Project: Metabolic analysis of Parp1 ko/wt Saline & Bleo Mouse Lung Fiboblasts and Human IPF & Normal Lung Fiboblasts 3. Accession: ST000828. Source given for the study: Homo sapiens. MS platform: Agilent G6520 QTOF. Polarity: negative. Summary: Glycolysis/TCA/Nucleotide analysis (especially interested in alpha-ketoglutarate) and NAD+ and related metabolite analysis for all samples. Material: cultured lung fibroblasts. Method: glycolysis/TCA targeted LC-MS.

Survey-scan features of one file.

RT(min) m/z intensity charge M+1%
5.57 311.168 7.4e2 - -
5.57 707.995 4.8e2 - -
5.58 187.099 6.6e2 - -
5.60 305.019 1.0e3 - -
5.60 345.007 6.7e2 - -
5.62 265.148 5.5e2 - -
5.63 347.082 7.0e2 - -
5.63 286.102 6.4e2 - -
5.63 179.016 5.4e2 - -
5.65 130.088 8.5e2 - -
5.65 603.950 8.2e2 - -
5.67 299.001 9.5e2 - -
5.67 183.002 8.0e2 - -
5.67 999.004 7.3e2 - -
5.67 963.006 5.1e2 - -
5.68 293.175 6.2e2 - -
5.68 1036.067 5.5e2 - -
5.68 425.084 5.3e2 - -
5.70 129.091 9.8e2 - -
5.70 211.062 6.1e2 - -
5.70 210.932 5.0e2 - -
5.70 724.494 4.9e2 - -
5.72 177.042 8.3e2 - -
5.72 185.152 7.5e2 - -
5.72 339.023 5.6e2 - -
5.73 116.073 6.0e2 - -
5.75 357.929 1.0e3 - -
5.75 242.175 9.6e2 - -
5.75 724.983 5.7e2 - -
5.77 325.008 5.2e2 - -
5.77 469.946 5.1e2 - -
5.78 176.892 5.8e2 - -
5.80 258.921 9.5e2 - -
5.80 113.021 8.8e2 - -
5.80 223.018 8.4e2 - -
5.80 725.515 5.6e2 - -
5.82 303.233 5.7e2 - -
5.82 609.949 5.6e2 - -
5.83 250.039 8.3e2 - -
5.83 242.216 6.2e2 - -
